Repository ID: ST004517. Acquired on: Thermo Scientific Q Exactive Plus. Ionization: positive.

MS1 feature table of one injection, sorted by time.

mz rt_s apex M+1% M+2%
713.4118 718 9.0e5 - -
514.3574 718 8.9e5 - -
714.7244 718 8.2e5 - -
753.7545 718 8.1e5 - -
658.1291 718 7.5e5 - -
670.6978 718 7.5e5 - -
99.0120 718 7.5e5 - -
642.3829 718 5.7e5 - -
797.4659 719 1.8e6 - -
680.7129 719 8.8e5 - -
198.2210 719 7.4e5 - -
355.2624 720 2.8e6 - -
110.5214 720 1.5e6 - -
632.4559 720 8.1e5 - -
625.3610 720 7.3e5 - -
99.0134 720 1.0e6 - -
313.2368 720 6.2e5 - -
260.2577 720 4.5e5 - -
738.4308 721 8.0e5 - -
371.2575 721 7.7e5 - -
694.4044 721 7.3e5 - -
720.5082 721 4.6e5 - -
485.2668 722 1.3e6 - -
338.2166 722 1.2e6 - -
725.8516 723 4.5e5 - -
504.3310 724 2.6e6 - -
426.3053 724 2.3e6 19 -
348.3256 724 9.7e5 - -
409.2789 724 6.2e5 - -
107.0853 724 7.5e5 - -
435.3107 724 5.6e5 - -
403.3201 725 2.2e6 32 -
135.0802 725 2.1e6 - -
456.3676 725 2.0e6 31 -
385.3096 725 1.6e6 - -
456.3314 725 9.8e5 - -
479.3365 725 6.4e5 49 -
501.3497 725 5.2e5 45 -
448.8105 725 4.5e5 - -
225.1959 726 5.2e5 - -
583.2540 727 2.2e6 36 -
302.2143 727 9.9e5 - -
498.3626 727 8.4e5 30 -
353.2470 727 8.3e5 - -
316.2842 727 5.2e5 - -
485.2671 727 1.5e6 - -
450.3782 727 1.3e6 - -
254.2474 727 7.0e5 - -
494.4041 727 6.9e5 - -
386.2894 728 5.7e5 - -
130.5214 728 4.4e5 - -
99.0135 729 1.6e6 - -
225.1483 729 7.7e5 - -
401.3406 730 7.5e5 - -
383.3301 730 5.5e5 - -
205.0169 730 4.9e5 - -
111.5217 730 4.9e5 - -
110.5215 731 1.9e6 - -
332.3153 731 2.7e6 24 -
709.3991 732 7.8e5 - -
237.0752 732 4.8e5 - -
389.2676 733 2.6e6 - -
832.5916 733 2.2e6 - -
319.1898 733 2.0e6 - -
353.2467 733 7.7e5 - -
101.0595 733 5.6e5 - -
161.1322 733 4.9e5 - -
91.0640 734 3.4e6 - -
105.0696 734 3.2e6 - -
92.7311 734 3.2e6 - -
91.0540 734 3.1e6 - -
145.1008 734 2.6e6 - -
119.0852 734 2.6e6 - -
337.2520 734 2.5e6 - -
97.4234 734 2.5e6 - -
436.2534 734 2.4e6 62 -
131.0852 734 1.8e6 - -
92.8426 734 1.7e6 - -
246.1211 734 1.6e6 - -
128.0617 734 1.6e6 - -
133.1008 734 1.5e6 - -
159.1165 734 1.4e6 - -
129.0695 734 1.4e6 - -
115.0539 734 1.2e6 - -
92.9558 734 1.0e6 - -
93.3167 734 1.0e6 - -
313.2157 734 8.3e5 - -
118.0648 734 8.0e5 - -
509.2187 734 7.9e5 - -
95.0854 734 7.8e5 - -
147.1166 734 6.7e5 - -
454.3518 734 6.7e5 - -
631.8934 734 6.0e5 - -
466.3154 734 5.1e5 - -
545.2421 734 5.1e5 - -
504.2396 735 3.3e6 28 35
200.2368 735 1.9e6 - -
750.4145 735 1.3e6 - -
772.4270 735 9.6e5 - -
761.4240 735 7.6e5 - -
694.3979 735 6.9e5 - -
547.2659 735 5.3e5 - -
508.2353 735 5.0e5 - -
706.3887 735 1.1e6 - -
717.3949 735 6.6e5 - -
450.3202 736 1.7e6 - -
256.2631 736 1.6e6 - -
706.1377 736 1.2e6 - -
694.8798 736 1.1e6 68 -
695.1309 736 1.0e6 - -
684.1251 736 9.2e5 - -
673.1185 736 9.1e5 - -
862.4642 736 6.3e5 - -
246.6227 736 4.8e5 - -
743.7499 737 6.3e5 - -
832.4441 737 6.0e5 129 -
773.4362 737 5.8e5 - -
424.2896 737 5.7e5 - -
724.5706 738 1.3e6 - -
803.4274 738 1.0e6 - -
817.7685 738 8.8e5 116 -
788.4174 738 8.4e5 110 -
773.7421 738 8.2e5 138 -
729.4104 738 5.8e5 - -
121.0644 738 4.9e5 - -
172.1692 738 1.8e6 - -
744.3917 738 1.4e6 121 -
281.2470 738 1.3e6 - -
383.3301 738 1.3e6 30 -
401.3405 738 1.3e6 35 -
759.0669 738 1.2e6 125 -
729.7172 738 1.1e6 155 -
299.2576 738 9.3e5 - -
317.2680 738 8.5e5 - -
670.3738 738 7.2e5 - -
656.0334 738 6.1e5 - -
409.1613 738 5.9e5 - -
419.3509 738 5.7e5 - -
488.2444 739 3.6e6 30 -
529.2709 739 2.0e6 29 -
417.3355 739 1.3e6 - -
332.3153 739 1.3e6 - -
399.3248 739 1.2e6 - -
715.0412 739 1.2e6 116 -
302.2684 739 1.2e6 - -
700.3655 739 1.1e6 160 -
304.2839 739 1.0e6 - -
247.1288 739 9.8e5 - -
258.2787 739 8.1e5 - -
181.1218 739 7.5e5 - -
602.4456 739 6.4e5 - -
195.1375 739 5.9e5 - -
690.4979 739 4.9e5 - -
646.4721 739 4.5e5 - -
295.2260 739 4.4e5 - -
244.2631 740 1.7e6 - -
671.0156 740 1.6e6 83 -
685.6910 740 1.3e6 107 -
656.3399 740 1.1e6 122 -
572.3990 740 8.8e5 - -
415.3199 740 8.4e5 - -
931.4667 740 7.4e5 111 -
953.4806 740 7.3e5 - -
563.3750 740 5.7e5 - -
705.0266 740 5.6e5 - -
420.3051 740 4.4e5 - -
399.1065 741 2.9e6 - -
417.1171 741 2.5e6 - -
256.5351 741 1.7e6 - -
541.3929 741 1.3e6 29 -
887.4411 741 1.2e6 93 -
909.4539 741 1.0e6 88 -
359.0753 741 1.0e6 - -
193.0491 741 9.9e5 - -
641.9995 741 8.8e5 - -
568.1435 741 6.9e5 - -
626.9892 741 6.7e5 75 -
508.3571 741 6.0e5 44 -
754.4016 741 5.8e5 - -
453.3050 741 5.7e5 - -
776.4155 741 5.5e5 - -
486.3440 741 5.0e5 - -
552.3827 741 4.4e5 - -
470.3313 742 2.6e6 25 -
534.3443 742 1.6e6 25 -
843.4148 742 1.6e6 71 -
478.1695 742 1.4e6 - -
821.4017 742 1.3e6 78 -
865.4278 742 1.2e6 83 -
666.3494 742 1.1e6 55 -
481.2970 742 9.5e5 34 -
461.1430 742 8.8e5 - -
710.3755 742 7.0e5 - -
597.6392 742 6.5e5 67 -
464.3310 742 5.6e5 - -
442.3180 742 4.5e5 - -
777.3757 742 1.8e6 78 -
600.3102 742 1.3e6 69 -
799.3890 742 1.3e6 99 -
622.3231 742 1.3e6 65 -
522.1956 742 1.1e6 - -
644.3364 742 9.7e5 - -
583.2538 742 6.7e5 - -
612.1701 743 2.5e6 32 -
733.3500 743 2.5e6 68 -
711.3369 743 2.4e6 75 -
755.3631 743 1.9e6 73 -
556.2845 743 1.4e6 - -
566.2219 743 1.2e6 - -
578.2976 743 1.2e6 60 -
577.1327 743 1.1e6 34 -
534.2713 743 1.0e6 - -
214.2525 743 7.2e5 - -
690.0884 743 7.1e5 - -
702.8235 743 5.2e5 - -
746.8495 743 5.1e5 - -
689.3238 744 2.6e6 70 -
645.2979 744 2.5e6 67 -
667.3109 744 2.4e6 67 -
297.1700 744 1.3e6 - -
610.2482 744 1.3e6 - -
654.2742 744 1.2e6 - -
647.2514 744 1.1e6 - -
149.0231 744 1.1e6 - -
786.3526 744 1.0e6 - -
742.3259 744 8.6e5 - -
615.3139 744 7.1e5 - -
740.3389 744 6.7e5 - -
680.8103 744 6.6e5 - -
784.3659 744 6.2e5 98 -
762.3525 744 6.0e5 69 -
324.1296 744 5.7e5 - -
658.7976 744 5.1e5 - -
636.7847 744 4.8e5 73 -
177.0544 744 4.7e5 - -
333.6813 745 2.1e6 43 -
623.2849 745 1.6e6 64 -
470.3831 745 1.1e6 32 -
471.3476 745 1.0e6 - -
698.3002 745 1.0e6 - -
489.3564 745 7.9e5 - -
1096.4573 745 7.6e5 - -
674.3000 745 7.2e5 71 -
718.3266 745 6.3e5 82 -
1140.4843 745 5.7e5 - -
696.3134 745 5.7e5 107 -
313.1680 745 5.5e5 - -
264.1317 745 3.0e6 29 -
331.0808 745 2.1e6 - -
656.1963 745 1.9e6 - -
639.1697 745 1.6e6 - -
1008.4054 745 1.1e6 46 -
964.3791 745 1.0e6 58 -
486.2294 745 1.0e6 - -
661.1516 745 1.0e6 - -
601.2720 745 9.5e5 69 -
621.1585 745 9.1e5 - -
744.2484 745 8.5e5 37 -
1052.4316 745 8.2e5 48 -
579.2589 745 7.1e5 67 -
705.1781 745 6.1e5 - -
700.2227 745 6.1e5 - -
652.2878 745 5.8e5 59 -
630.2749 745 5.5e5 - -
367.5617 745 5.2e5 - -
527.2555 745 4.9e5 - -
749.2046 745 4.9e5 - -
832.3010 746 1.4e6 41 -
876.3267 746 1.2e6 52 -
920.3533 746 1.1e6 49 -
788.2748 746 1.1e6 - -
258.2789 746 6.9e5 - -
410.2379 746 4.5e5 - -
535.2326 746 4.5e5 - -
112.0177 747 3.3e6 - -
534.3447 748 9.9e5 - -
286.2737 748 8.2e5 - -
272.2944 748 7.5e5 - -
341.2583 749 9.3e5 - -
343.2626 749 8.5e5 - -
453.3565 749 8.3e5 - -
437.1927 749 1.8e6 26 -
376.3568 749 5.2e5 - -
135.0801 749 4.6e5 - -
498.3262 749 4.4e5 - -
484.3470 750 2.5e6 25 -
315.2526 750 1.5e6 - -
389.2680 750 1.1e6 - -
467.3206 750 6.1e5 - -
508.3621 750 4.6e5 - -
297.2420 751 1.2e6 - -
280.2632 751 1.0e6 19 -
264.1316 751 9.4e5 - -
279.2316 751 5.6e5 - -
396.2585 752 1.8e6 17 -
486.2291 752 1.7e6 28 -
556.4044 752 1.2e6 36 -
321.2420 752 1.1e6 - -
303.2314 752 7.4e5 - -
237.2323 752 4.6e5 - -
327.0076 752 2.6e6 11 92
115.9638 752 1.3e6 - -
159.9689 752 1.2e6 - -
331.0016 752 7.8e5 - -
131.9740 752 7.1e5 - -
346.3310 753 3.4e6 22 -
110.5215 753 3.0e6 - -
286.3101 753 2.7e6 - -
97.5142 753 2.5e6 - -
200.9953 753 1.2e6 - -
287.8883 753 6.0e5 - -
117.9593 753 5.1e5 - -
431.3148 754 1.9e6 33 -
484.3624 754 1.6e6 28 -
108.5173 754 7.7e5 - -
413.3042 754 4.7e5 - -
258.2789 755 7.3e5 - -
255.1951 755 7.1e5 - -
390.3570 755 6.8e5 - -
581.4045 755 5.4e5 59 -
603.4178 755 4.8e5 55 -
375.2889 756 2.3e6 28 -
371.3261 756 1.3e6 - -
559.3914 756 6.4e5 52 -
353.2683 756 5.7e5 - -
537.3779 756 4.8e5 69 -
486.2291 756 2.9e6 28 -
234.6132 756 2.4e6 31 -
265.1318 756 2.0e6 25 -
243.6185 756 1.5e6 36 -
337.2520 756 9.2e5 - -
246.1213 756 9.0e5 - -
225.6079 756 8.9e5 - -
527.2555 756 8.6e5 33 98
266.1294 756 8.1e5 - -
252.6237 756 7.5e5 - -
515.3649 756 6.6e5 72 -
263.1341 756 6.2e5 33 -
445.2023 756 5.9e5 - -
440.3363 756 5.8e5 - -
256.1266 756 5.1e5 - -
360.3102 757 3.3e6 25 -
376.2587 757 2.4e6 18 -
508.3622 757 2.4e6 - -
417.3356 757 1.3e6 33 -
493.3521 757 7.6e5 42 -
316.2843 757 6.6e5 - -
399.3250 757 6.1e5 - -
427.3134 757 5.6e5 36 -
823.4155 757 4.6e5 - -
328.2840 758 1.6e6 23 -
396.3100 758 1.1e6 - -
449.3260 758 7.9e5 42 -
471.3393 758 7.3e5 58 -
704.5138 758 4.7e5 - -
376.3049 759 2.2e6 21 -
387.1921 760 1.0e6 - -
299.2687 760 7.8e5 - -
328.9146 760 4.4e5 - -
490.1694 760 1.8e6 - -
473.1429 760 1.3e6 - -
630.4406 760 7.3e5 - -
287.8882 760 5.7e5 - -
660.4875 760 5.1e5 - -
97.9686 761 1.2e6 - -
111.9681 761 1.1e6 - -
112.9665 761 5.1e5 - -
286.2735 762 3.1e6 18 -
135.0792 762 1.4e6 - -
353.2680 762 1.4e6 - -
482.3309 762 6.4e5 - -
714.4920 763 2.7e6 49 -
453.3351 763 1.0e6 - -
621.4169 763 9.2e5 46 -
342.2997 763 5.8e5 - -
471.3459 763 5.3e5 - -
256.2267 763 5.2e5 - -
295.1170 763 3.1e6 - -
429.1168 763 3.1e6 29 -
107.0852 763 3.0e6 - -
91.0540 763 3.0e6 - -
94.0476 763 2.8e6 - -
515.1349 763 2.5e6 31 22
165.0754 763 2.4e6 - -
244.0740 763 2.3e6 34 -
458.2527 763 2.0e6 - -
446.1433 763 1.6e6 - -
256.5818 763 1.5e6 35 -
236.0686 763 1.5e6 29 -
94.1591 763 1.5e6 - -
599.4349 763 1.5e6 36 -
133.0646 763 1.5e6 - -
264.5871 763 1.4e6 - -
276.0951 763 1.3e6 - -
335.0570 763 1.3e6 - -
94.0459 763 1.1e6 - -
262.5351 763 1.0e6 - -
234.0710 763 1.0e6 - -
490.3514 763 9.6e5 - -
453.1662 763 8.2e5 44 -
